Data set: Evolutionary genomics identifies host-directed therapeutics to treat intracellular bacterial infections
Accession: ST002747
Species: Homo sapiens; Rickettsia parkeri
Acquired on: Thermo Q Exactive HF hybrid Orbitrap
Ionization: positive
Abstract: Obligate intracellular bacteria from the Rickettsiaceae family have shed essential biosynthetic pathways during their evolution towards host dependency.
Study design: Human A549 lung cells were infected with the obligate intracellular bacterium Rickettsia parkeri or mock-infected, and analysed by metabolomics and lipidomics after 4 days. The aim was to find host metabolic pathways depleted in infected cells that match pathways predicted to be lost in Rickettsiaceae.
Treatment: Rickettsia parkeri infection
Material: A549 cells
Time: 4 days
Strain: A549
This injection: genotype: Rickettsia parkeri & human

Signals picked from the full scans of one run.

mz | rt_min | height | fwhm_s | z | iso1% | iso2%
110.0087 | 10.07 | 1.7e6 | 2 | - | - | -
156.5926 | 10.07 | 5.1e5 | 5 | - | - | -
475.9523 | 10.08 | 1.1e6 | 3 | 3 | 69 | -
713.4245 | 10.08 | 4.9e5 | 3 | 2 | 97 | -
444.7320 | 10.08 | 4.6e5 | 4 | 2 | 50 | -
505.2566 | 10.08 | 3.3e5 | 4 | 2 | 42 | -
200.6368 | 10.09 | 2.6e5 | 4 | - | - | -
74.0964 | 10.10 | 1.2e6 | 10 | - | - | -
93.0738 | 10.10 | 1.1e6 | 6 | - | - | -
347.2288 | 10.10 | 3.3e5 | 3 | - | - | -
590.0893 | 10.10 | 1.2e6 | 3 | 1 | 22 | -
444.0315 | 10.10 | 4.4e5 | 3 | - | - | -
439.8934 | 10.10 | 3.4e5 | 3 | 3 | 57 | -
389.1318 | 10.10 | 3.4e5 | 6 | - | - | -
462.2621 | 10.10 | 3.3e5 | 4 | 2 | 48 | -
632.8110 | 10.10 | 3.2e5 | 3 | 2 | 48 | -
669.8672 | 10.11 | 5.8e5 | 4 | - | - | -
449.0625 | 10.11 | 3.1e5 | 3 | 1 | 41 | -
61.0398 | 10.12 | 8.2e5 | 12 | - | - | -
214.1444 | 10.12 | 2.8e5 | 3 | - | - | -
128.0192 | 10.12 | 2.8e6 | 5 | - | - | -
654.0607 | 10.12 | 8.9e5 | 3 | 1 | 22 | -
203.0065 | 10.12 | 5.5e5 | 9 | 1 | 15 | 15
669.6165 | 10.12 | 4.6e5 | 4 | 2 | 117 | -
355.0187 | 10.12 | 4.2e5 | 3 | - | - | -
207.9856 | 10.12 | 4.1e5 | 5 | - | - | -
95.0491 | 10.13 | 1.1e6 | 16 | - | - | -
114.0036 | 10.13 | 2.4e5 | 7 | - | - | -
74.0964 | 10.15 | 1.2e6 | 4 | - | - | -
243.0739 | 10.15 | 5.5e5 | 19 | - | - | -
179.0484 | 10.16 | 7.7e5 | 3 | - | - | -
318.0677 | 10.16 | 5.7e5 | 3 | 2 | 27 | -
308.0912 | 10.16 | 5.0e5 | 3 | - | - | -
156.0767 | 10.16 | 3.9e5 | 12 | - | - | -
293.1355 | 10.16 | 2.8e5 | 11 | - | - | -
635.1266 | 10.17 | 1.1e6 | 3 | 1 | 59 | 31
284.1715 | 10.17 | 1.1e6 | 7 | 1 | 15 | -
355.0737 | 10.17 | 9.5e5 | 3 | 1 | 10 | -
68.1274 | 10.17 | 8.8e5 | 3 | - | - | -
166.1136 | 10.17 | 5.6e5 | 4 | - | - | -
68.1286 | 10.17 | 4.7e5 | 3 | - | - | -
184.0696 | 10.17 | 4.2e5 | 3 | - | - | -
153.2870 | 10.17 | 3.9e5 | 3 | - | - | -
308.0811 | 10.17 | 3.9e5 | 2 | - | - | -
153.2910 | 10.17 | 2.6e5 | 3 | - | - | -
750.0727 | 10.17 | 4.3e5 | 3 | 3 | 103 | -
624.1436 | 10.17 | 4.1e5 | 2 | 2 | 71 | -
455.2542 | 10.17 | 3.4e5 | 3 | - | - | -
100.0756 | 10.18 | 1.7e6 | 2 | - | - | -
146.1651 | 10.18 | 1.2e6 | 6 | 1 | 8 | -
303.2137 | 10.18 | 4.4e5 | 6 | - | - | -
423.2327 | 10.18 | 3.5e5 | 3 | 2 | 35 | -
280.6735 | 10.18 | 2.4e5 | 3 | - | - | -
214.0848 | 10.19 | 1.4e6 | 3 | - | - | -
106.0862 | 10.19 | 9.8e5 | 4 | - | - | -
93.0738 | 10.19 | 9.4e5 | 5 | - | - | -
556.1375 | 10.19 | 3.6e5 | 3 | - | - | -
843.4302 | 10.19 | 2.6e5 | 5 | - | - | -
110.0087 | 10.20 | 2.8e6 | 3 | - | - | -
487.2131 | 10.21 | 4.6e5 | 3 | - | - | -
383.5295 | 10.21 | 4.4e5 | 3 | 2 | 44 | -
275.2077 | 10.22 | 3.8e5 | 6 | - | - | -
61.0398 | 10.22 | 8.0e5 | 6 | - | - | -
425.0441 | 10.24 | 1.0e6 | 14 | - | - | -
438.9005 | 10.24 | 4.3e5 | 3 | 3 | 62 | -
404.0247 | 10.24 | 4.2e5 | 9 | - | - | -
100.0758 | 10.25 | 1.8e6 | 3 | - | - | -
606.0842 | 10.25 | 4.2e5 | 3 | - | - | -
680.9991 | 10.25 | 3.6e5 | 2 | - | - | -
403.9991 | 10.25 | 1.1e6 | 4 | - | - | -
214.0702 | 10.25 | 2.6e5 | 14 | - | - | -
97.0284 | 10.26 | 3.3e5 | 3 | - | - | -
706.3686 | 10.26 | 3.0e5 | 4 | - | - | -
705.9384 | 10.26 | 2.9e5 | 4 | - | - | -
581.0412 | 10.27 | 1.3e6 | 3 | 1 | 20 | -
74.0964 | 10.27 | 1.1e6 | 5 | - | - | -
106.0862 | 10.27 | 9.9e5 | 21 | - | - | -
422.0356 | 10.27 | 8.7e5 | 3 | - | - | -
567.2932 | 10.27 | 4.8e5 | 3 | 2 | 66 | -
66.4507 | 10.27 | 4.3e5 | 3 | - | - | -
706.5121 | 10.27 | 3.1e5 | 3 | - | - | -
618.0739 | 10.27 | 2.9e5 | 3 | - | - | -
603.0086 | 10.28 | 1.2e6 | 3 | 1 | 30 | 21
706.0823 | 10.28 | 5.1e5 | 4 | - | - | -
823.5950 | 10.28 | 4.9e5 | 3 | - | - | -
617.9480 | 10.28 | 2.5e5 | 3 | - | - | -
123.0403 | 10.28 | 9.9e5 | 15 | 1 | 11 | 19
82.5371 | 10.28 | 6.3e5 | 17 | - | - | -
706.2256 | 10.28 | 6.3e5 | 3 | - | - | -
823.4275 | 10.28 | 4.2e5 | 7 | 3 | 115 | -
484.5181 | 10.28 | 3.4e5 | 5 | - | - | -
484.3746 | 10.28 | 2.4e5 | 2 | - | - | -
552.2880 | 10.28 | 2.4e5 | 3 | 3 | 81 | -
152.0359 | 10.29 | 2.2e6 | 18 | 1 | 10 | 8
100.0756 | 10.29 | 1.8e6 | 3 | - | - | -
169.0457 | 10.29 | 1.5e6 | 17 | 1 | 9 | -
155.0301 | 10.29 | 8.1e5 | 16 | 1 | 16 | -
192.0616 | 10.29 | 6.6e5 | 6 | - | - | -
265.0154 | 10.29 | 6.0e5 | 5 | 1 | 27 | 27
111.0095 | 10.30 | 5.1e5 | 16 | - | - | -
214.1483 | 10.30 | 2.6e5 | 9 | - | - | -
94.0451 | 10.30 | 8.5e5 | 7 | - | - | -
823.9289 | 10.30 | 5.3e5 | 5 | - | - | -
565.2700 | 10.30 | 3.2e5 | 3 | 3 | 54 | -
214.0847 | 10.31 | 1.5e6 | 4 | - | - | -
565.1031 | 10.31 | 3.1e5 | 4 | 3 | 97 | -
371.0136 | 10.32 | 4.0e5 | 3 | - | - | -
566.9979 | 10.32 | 3.8e5 | 9 | - | - | -
444.0314 | 10.32 | 8.7e5 | 11 | - | - | -
640.0447 | 10.32 | 8.0e5 | 3 | 1 | 17 | -
594.9927 | 10.32 | 3.9e5 | 9 | - | - | -
353.0032 | 10.32 | 2.5e5 | 3 | - | - | -
61.0398 | 10.34 | 8.1e5 | 4 | - | - | -
587.6182 | 10.35 | 3.8e5 | 2 | 3 | 61 | -
74.0964 | 10.35 | 1.2e6 | 9 | - | - | -
100.0757 | 10.37 | 1.8e6 | 8 | - | - | -
93.0738 | 10.37 | 1.1e6 | 9 | - | - | -
710.0774 | 10.37 | 3.5e5 | 4 | - | - | -
710.2210 | 10.37 | 3.2e5 | 3 | - | - | -
828.0889 | 10.37 | 9.2e5 | 6 | - | - | -
827.9216 | 10.37 | 7.0e5 | 4 | 3 | 109 | -
74.0600 | 10.37 | 6.6e5 | 6 | - | - | -
508.0028 | 10.37 | 6.0e5 | 17 | 1 | 14 | -
709.9342 | 10.37 | 3.8e5 | 3 | - | - | -
709.7913 | 10.37 | 3.2e5 | 3 | - | - | -
95.0491 | 10.40 | 1.2e6 | 12 | - | - | -
828.4229 | 10.40 | 6.3e5 | 6 | - | - | -
214.0294 | 10.41 | 2.5e5 | 3 | - | - | -
341.0031 | 10.42 | 2.9e6 | 3 | 1 | 7 | 3
358.0296 | 10.42 | 1.6e6 | 3 | 1 | 8 | -
827.7535 | 10.43 | 4.0e5 | 7 | - | - | -
125.9862 | 10.44 | 2.2e6 | 3 | - | - | -
100.0759 | 10.45 | 1.8e6 | 3 | - | - | -
606.9196 | 10.47 | 9.0e5 | 24 | - | - | -
623.9462 | 10.47 | 7.0e5 | 23 | - | - | -
143.9967 | 10.47 | 4.5e5 | 26 | - | - | -
74.0964 | 10.47 | 1.1e6 | 5 | 1 | 6 | -
114.0913 | 10.50 | 9.2e5 | 4 | - | - | -
125.9862 | 10.51 | 2.3e6 | 6 | - | - | -
95.0491 | 10.52 | 1.4e6 | 8 | - | - | -
114.0913 | 10.52 | 1.0e6 | 7 | - | - | -
600.9190 | 10.52 | 3.3e5 | 18 | - | - | -
554.9133 | 10.52 | 2.5e5 | 11 | - | - | -
100.0757 | 10.54 | 1.9e6 | 4 | - | - | -
125.9862 | 10.56 | 2.5e6 | 3 | - | - | -
167.0127 | 10.56 | 2.4e6 | 24 | 1 | 6 | -
74.0964 | 10.57 | 1.2e6 | 5 | - | - | -
841.6993 | 10.58 | 2.7e5 | 8 | - | - | -
84.9597 | 10.60 | 6.4e5 | 24 | - | - | -
214.1492 | 10.61 | 2.8e5 | 11 | - | - | -
842.0340 | 10.61 | 2.3e5 | 6 | - | - | -
100.0757 | 10.64 | 2.0e6 | 2 | - | - | -
125.9862 | 10.65 | 2.4e6 | 13 | - | - | -
74.0964 | 10.66 | 1.2e6 | 5 | 1 | 6 | -
95.0491 | 10.66 | 1.5e6 | 8 | - | - | -
214.0333 | 10.67 | 3.2e5 | 11 | - | - | -
214.1453 | 10.71 | 3.3e5 | 20 | - | - | -
841.8672 | 10.72 | 3.1e5 | 3 | - | - | -
100.0757 | 10.73 | 1.9e6 | 4 | - | - | -
537.6610 | 10.73 | 5.6e5 | 3 | 2 | 60 | -
214.1086 | 10.73 | 2.4e5 | 12 | - | - | -
88.0757 | 10.74 | 9.5e5 | 26 | - | - | -
114.0913 | 10.74 | 9.0e5 | 8 | - | - | -
74.0964 | 10.74 | 1.2e6 | 4 | - | - | -
828.0877 | 10.75 | 2.6e5 | 4 | - | - | -
95.0491 | 10.76 | 1.7e6 | 6 | - | - | -
599.1650 | 10.78 | 9.8e5 | 3 | 2 | 51 | -
841.9511 | 10.78 | 3.5e5 | 2 | - | - | -
214.0307 | 10.78 | 2.9e5 | 7 | - | - | -
88.0757 | 10.80 | 9.7e5 | 3 | - | - | -
125.9862 | 10.80 | 1.5e6 | 13 | - | - | -
841.6184 | 10.80 | 2.5e5 | 2 | - | - | -
841.6999 | 10.81 | 2.5e5 | 3 | - | - | -
841.7832 | 10.83 | 3.3e5 | 12 | - | - | -
74.0600 | 10.84 | 8.0e5 | 30 | - | - | -
88.0757 | 10.85 | 1.1e6 | 4 | - | - | -
214.0332 | 10.87 | 2.9e5 | 5 | - | - | -
74.0964 | 10.88 | 1.2e6 | 7 | - | - | -
95.0493 | 10.90 | 1.6e6 | 3 | - | - | -
214.1484 | 10.90 | 3.2e5 | 7 | - | - | -
842.0360 | 10.94 | 3.0e5 | 4 | - | - | -
214.1442 | 10.94 | 2.4e5 | 7 | - | - | -
214.1119 | 10.94 | 2.4e5 | 23 | - | - | -
100.0757 | 10.95 | 2.1e6 | 21 | - | - | -
88.0757 | 10.96 | 1.2e6 | 6 | - | - | -
74.0964 | 10.97 | 1.3e6 | 5 | - | - | -
214.0702 | 10.97 | 3.7e5 | 5 | - | - | -
214.0306 | 10.97 | 3.1e5 | 5 | - | - | -
214.1476 | 10.98 | 3.2e5 | 3 | - | - | -
88.0757 | 10.99 | 1.1e6 | 3 | - | - | -
129.1386 | 10.99 | 4.7e5 | 37 | - | - | -
112.1120 | 11.00 | 3.7e5 | 33 | - | - | -
841.7008 | 11.00 | 2.4e5 | 3 | - | - | -
214.0330 | 11.01 | 3.3e5 | 4 | - | - | -
214.0697 | 11.02 | 3.0e5 | 5 | - | - | -
95.0491 | 11.03 | 1.9e6 | 10 | - | - | -
147.1685 | 11.03 | 5.6e5 | 39 | - | - | -
74.0601 | 11.04 | 7.7e5 | 7 | - | - | -
214.0291 | 11.05 | 2.6e5 | 5 | - | - | -
88.0757 | 11.09 | 1.4e6 | 4 | - | - | -
114.0913 | 11.09 | 1.0e6 | 21 | - | - | -
74.0964 | 11.10 | 1.3e6 | 7 | - | - | -
77.0390 | 11.12 | 6.3e5 | 93 | - | - | -
88.0757 | 11.17 | 1.3e6 | 5 | - | - | -
214.0699 | 11.17 | 3.2e5 | 9 | - | - | -
841.7832 | 11.19 | 2.6e5 | 2 | - | - | -
74.0964 | 11.21 | 1.2e6 | 2 | - | - | -
74.0600 | 11.21 | 8.4e5 | 6 | - | - | -
214.1472 | 11.21 | 3.4e5 | 10 | - | - | -
95.0491 | 11.25 | 2.1e6 | 2 | - | - | -
93.0738 | 11.25 | 1.2e6 | 57 | - | - | -
74.0600 | 11.25 | 9.0e5 | 5 | - | - | -
88.0757 | 11.26 | 1.5e6 | 4 | - | - | -
214.0313 | 11.28 | 3.6e5 | 18 | - | - | -
88.0757 | 11.29 | 1.5e6 | 2 | - | - | -
95.0491 | 11.34 | 2.3e6 | 8 | - | - | -
118.0862 | 11.36 | 2.3e6 | 109 | - | - | -
106.0862 | 11.36 | 1.6e6 | 83 | - | - | -
74.0964 | 11.36 | 1.4e6 | 10 | - | - | -
74.0600 | 11.36 | 9.8e5 | 7 | - | - | -
88.0757 | 11.42 | 1.9e6 | 10 | - | - | -
95.0491 | 11.46 | 2.4e6 | 9 | - | - | -
100.0757 | 11.46 | 2.2e6 | 2 | - | - | -
214.0306 | 11.47 | 3.7e5 | 9 | - | - | -
100.0757 | 11.51 | 2.0e6 | 6 | - | - | -
118.0862 | 11.55 | 2.2e6 | 26 | - | - | -
74.0964 | 11.55 | 1.3e6 | 5 | - | - | -
93.0738 | 11.55 | 1.0e6 | 12 | - | - | -
74.0600 | 11.55 | 1.0e6 | 6 | - | - | -
74.0600 | 11.58 | 1.2e6 | 4 | - | - | -
214.1483 | 11.58 | 3.6e5 | 5 | - | - | -
95.0491 | 11.59 | 2.6e6 | 7 | - | - | -
100.0757 | 11.62 | 2.2e6 | 7 | - | - | -
88.0757 | 11.62 | 2.1e6 | 16 | - | - | -
214.0798 | 11.65 | 9.2e5 | 5 | - | - | -
214.0290 | 11.65 | 2.8e5 | 2 | - | - | -
61.0398 | 11.66 | 1.3e6 | 4 | - | - | -
142.0037 | 11.68 | 2.9e5 | 37 | - | - | -
214.0989 | 11.70 | 1.4e6 | 5 | - | - | -
61.0398 | 11.71 | 1.4e6 | 5 | - | - | -
842.1154 | 11.72 | 2.6e5 | 6 | - | - | -
74.0964 | 11.73 | 1.3e6 | 9 | - | - | -
100.0757 | 11.73 | 2.1e6 | 6 | - | - | -
74.0964 | 11.78 | 1.2e6 | 5 | - | - | -
841.7007 | 11.78 | 3.2e5 | 3 | - | - | -
100.0757 | 11.78 | 2.0e6 | 4 | - | - | -
214.0290 | 11.80 | 2.5e5 | 4 | - | - | -
142.0038 | 11.80 | 2.4e5 | 7 | - | - | -
74.0964 | 11.82 | 1.2e6 | 3 | - | - | -
841.5343 | 11.82 | 3.0e5 | 1 | 2 | 132 | -
214.0331 | 11.84 | 3.6e5 | 3 | - | - | -
95.0491 | 11.85 | 2.1e6 | 14 | - | - | -
841.9506 | 11.87 | 4.7e5 | 3 | - | - | -
841.8671 | 11.88 | 5.7e5 | 5 | - | - | -
841.7840 | 11.91 | 5.0e5 | 2 | - | - | -
88.0757 | 11.91 | 1.7e6 | 7 | - | - | -
93.0738 | 11.91 | 9.9e5 | 16 | - | - | -
214.0988 | 11.94 | 1.5e6 | 5 | - | - | -
61.0398 | 11.98 | 1.3e6 | 2 | - | - | -
